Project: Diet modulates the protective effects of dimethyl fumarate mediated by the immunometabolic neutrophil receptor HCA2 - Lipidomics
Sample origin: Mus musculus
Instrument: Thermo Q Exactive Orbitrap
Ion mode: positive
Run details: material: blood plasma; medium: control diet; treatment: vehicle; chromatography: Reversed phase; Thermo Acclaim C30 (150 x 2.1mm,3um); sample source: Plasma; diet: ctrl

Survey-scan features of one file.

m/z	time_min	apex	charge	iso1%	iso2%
890.8925	2.95	6.2e5	-	-	-
657.4188	2.95	4.8e5	-	-	-
534.2919	2.99	6.2e6	1	25	-
884.5544	2.99	3.9e6	3	101	-
811.5112	2.99	3.6e6	-	-	-
899.2294	2.99	3.4e6	3	157	-
913.9055	2.99	2.8e6	3	146	-
914.9086	2.99	2.0e6	-	-	-
886.2313	2.99	2.0e6	-	-	-
596.3671	2.99	1.9e6	-	-	-
765.9831	2.99	1.7e6	2	99	-
767.4847	2.99	1.6e6	-	-	-
957.9303	2.99	1.6e6	-	-	-
712.2008	2.99	1.6e6	-	-	-
459.2451	3.04	7.8e6	-	-	-
426.3546	3.04	6.5e6	-	-	-
855.2034	3.04	3.2e6	3	113	-
825.8528	3.04	2.7e6	3	144	-
943.2561	3.04	2.3e6	3	101	-
929.9227	3.04	1.6e6	3	106	-
1509.4782	3.09	9.6e6	2	246	-
2004.3047	3.09	4.6e6	-	-	-
1511.9879	3.09	4.4e6	1	88	-
1274.3209	3.09	3.7e6	2	143	-
869.8787	3.09	3.0e6	3	121	-
840.5289	3.09	3.0e6	3	131	-
827.5320	3.09	2.2e6	-	-	-
1027.1575	3.09	2.2e6	-	-	-
1295.8074	3.09	2.0e6	-	-	-
701.1940	3.09	1.8e6	-	-	-
1002.6525	3.09	1.7e6	2	146	-
496.3669	3.15	9.6e6	-	-	-
1029.6217	3.15	7.1e6	1	47	25
1258.8063	3.15	2.6e6	-	-	-
313.2712	3.15	2.2e6	-	-	-
796.5018	3.15	2.2e6	-	-	-
820.5124	3.15	1.4e6	-	-	-
949.6204	3.19	3.1e6	-	-	-
460.2485	3.19	2.4e6	-	-	-
812.5175	3.19	1.2e6	-	-	-
572.3672	3.21	8.4e6	1	31	-
1534.9921	3.21	7.5e6	1	116	-
1023.7195	3.21	3.4e6	-	-	-
1026.6542	3.21	2.8e6	-	-	-
782.1621	3.21	1.3e6	-	-	-
1057.7850	3.26	5.4e6	-	-	-
1561.0077	3.26	5.2e6	1	99	-
511.3857	3.26	4.9e6	-	-	-
1049.7334	3.26	4.2e6	-	-	-
1055.6364	3.26	2.4e6	-	-	-
512.2953	3.26	1.4e6	-	-	-
551.3779	3.30	8.6e6	1	29	-
1081.6480	3.30	2.2e6	1	60	-
1133.6664	3.30	2.0e6	-	-	-
1071.7165	3.30	1.8e6	-	-	-
492.3048	3.30	1.5e6	-	-	-
733.4763	3.30	1.4e6	-	-	-
339.2869	3.30	1.1e6	-	-	-
487.3496	3.36	6.4e6	1	33	-
560.3080	3.36	4.4e6	1	41	-
1030.6767	3.36	1.6e6	-	-	-
674.4387	3.36	1.4e6	3	119	-
703.7916	3.36	1.1e6	3	95	-
1032.6994	3.36	1.1e6	-	-	-
889.3351	3.36	9.8e5	-	-	-
612.3210	3.36	9.8e5	-	-	-
480.3059	3.40	5.1e6	1	19	-
1053.6776	3.40	1.8e6	1	67	-
689.1162	3.40	1.5e6	3	75	-
562.3450	3.40	1.2e6	-	-	-
1091.6947	3.40	1.2e6	1	73	-
719.1345	3.40	7.5e5	-	-	-
336.3239	3.40	6.8e5	-	-	-
911.3173	3.40	5.3e5	-	-	-
502.2880	3.40	4.2e5	-	-	-
309.2766	3.40	3.4e5	-	-	-
645.0897	3.44	1.5e6	3	109	-
936.6054	3.44	1.4e6	2	93	-
659.7654	3.44	1.4e6	3	92	-
958.6183	3.44	9.8e5	2	101	-
590.3778	3.44	8.5e5	-	-	-
542.3189	3.44	7.0e5	1	28	-
531.3125	3.44	6.0e5	-	-	-
586.3248	3.44	5.5e5	-	-	-
599.3865	3.44	5.4e5	-	-	-
879.5720	3.44	5.3e5	-	-	-
848.5098	3.44	4.2e5	-	-	-
1003.1459	3.44	4.1e5	-	-	-
839.9958	3.44	3.5e5	-	-	-
795.9701	3.44	2.5e5	-	-	-
480.3422	3.48	6.4e6	1	28	-
570.3496	3.48	6.2e6	1	31	-
374.3005	3.48	2.4e6	1	16	-
914.5924	3.48	2.0e6	2	82	-
352.3186	3.48	1.7e6	-	-	-
630.7490	3.48	1.4e6	-	-	-
615.7389	3.48	1.3e6	3	86	-
511.2767	3.48	1.0e6	1	26	-
631.0825	3.48	7.3e5	3	69	-
502.3240	3.48	5.9e5	-	-	-
813.5315	3.48	4.9e5	2	71	-
835.5475	3.48	3.2e5	2	122	-
390.2744	3.48	1.9e5	-	-	-
346.0074	3.48	1.7e5	-	-	-
870.5662	3.52	2.3e6	2	96	-
892.5787	3.52	2.2e6	2	86	-
679.4139	3.52	1.8e6	1	40	-
695.3878	3.52	1.0e6	-	-	-
601.0635	3.52	9.7e5	3	75	-
586.3885	3.52	5.3e5	3	96	-
818.0257	3.52	3.3e5	2	91	-
791.5199	3.52	3.1e5	2	85	-
706.4618	3.52	2.9e5	-	-	-
769.5070	3.52	1.6e5	-	-	-
848.5531	3.57	2.2e6	2	111	-
840.0401	3.57	3.3e5	2	77	-
389.9710	3.57	2.9e5	-	-	-
520.3151	3.57	2.6e5	-	-	-
828.0451	3.57	2.4e5	2	91	-
862.5548	3.57	1.7e5	-	-	-
445.2665	3.62	2.1e6	1	24	-
826.5404	3.62	2.0e6	2	88	-
492.3423	3.62	1.8e6	1	22	-
804.5273	3.62	1.5e6	2	88	-
548.3092	3.62	1.1e6	1	33	-
1097.5251	3.62	9.8e5	1	60	-
438.2955	3.62	5.7e5	1	23	-
600.3221	3.62	5.2e5	-	-	-
1111.5042	3.62	4.9e5	1	72	26
1137.5190	3.62	3.9e5	1	55	-
1119.5073	3.62	3.7e5	1	51	-
571.7131	3.62	3.1e5	3	70	-
877.3351	3.62	2.8e5	-	-	-
633.1727	3.62	2.8e5	-	-	-
796.5151	3.62	2.6e5	2	57	-
572.3271	3.62	2.4e5	-	-	-
899.3158	3.62	2.3e5	-	-	-
381.2587	3.62	1.6e5	-	-	-
473.2616	3.65	4.0e6	1	25	-
1125.5194	3.65	1.7e6	1	77	24
782.5151	3.65	1.0e6	2	88	-
657.2000	3.65	9.7e5	1	49	11
1147.5015	3.65	6.6e5	1	59	18
1247.3349	3.65	3.7e5	1	71	47
774.0011	3.65	2.3e5	2	93	-
674.2364	3.65	2.1e5	1	57	-
441.2801	3.65	1.9e5	-	-	-
302.0178	3.65	1.9e5	-	-	-
1133.4859	3.65	1.8e5	1	66	-
647.4467	3.65	1.7e5	1	49	-
676.2315	3.68	3.5e6	1	43	10
614.1787	3.68	1.9e6	1	36	-
684.1613	3.68	9.2e5	1	40	10
1123.5399	3.68	6.1e5	1	61	-
706.1430	3.68	5.6e5	1	34	-
1231.3407	3.68	5.5e5	1	75	38
760.5016	3.68	5.1e5	2	114	-
738.4893	3.68	3.5e5	2	87	-
631.1607	3.68	3.3e5	-	-	-
638.1541	3.68	2.5e5	-	-	-
678.1482	3.68	2.0e5	-	-	-
536.3689	3.73	6.7e6	1	29	6
530.3560	3.73	3.5e6	1	29	-
558.3507	3.73	1.5e6	1	33	-
556.3948	3.73	1.3e6	1	35	-
601.3322	3.73	1.2e6	1	27	-
471.2827	3.73	1.2e6	1	24	-
623.3140	3.73	1.0e6	-	-	-
645.2963	3.73	8.0e5	-	-	-
632.1681	3.73	5.5e5	-	-	-
698.2132	3.73	4.7e5	1	49	-
656.1664	3.73	3.6e5	1	55	-
728.1251	3.73	3.6e5	1	39	-
499.2777	3.73	3.4e5	-	-	-
578.3768	3.73	3.3e5	1	37	-
369.3822	3.73	3.2e5	-	-	-
411.1699	3.73	2.5e5	-	-	-
704.4454	3.73	2.5e5	-	-	-
468.3070	3.73	2.4e5	-	-	-
464.3115	3.73	2.4e5	-	-	-
929.5902	3.73	1.9e5	3	102	-
716.9779	3.73	1.9e5	-	-	-
1151.5344	3.73	1.7e5	-	-	-
1051.7229	3.73	1.6e5	-	-	-
598.3438	3.73	1.5e5	-	-	-
720.1951	3.73	1.5e5	-	-	-
554.1737	3.75	5.1e6	1	47	31
371.0996	3.75	4.5e6	1	30	16
355.0682	3.75	2.1e6	-	-	-
583.3217	3.75	1.4e6	-	-	-
447.2463	3.75	7.2e5	-	-	-
256.2983	3.75	4.2e5	-	-	-
519.1368	3.75	4.1e5	-	-	-
666.4314	3.75	3.1e5	-	-	-
870.8873	3.75	2.5e5	3	102	-
885.5641	3.75	2.0e5	3	84	-
900.2386	3.75	1.9e5	3	104	-
574.3845	3.79	7.2e5	1	35	-
478.4368	3.79	5.9e5	-	-	-
415.1256	3.79	5.0e5	-	-	-
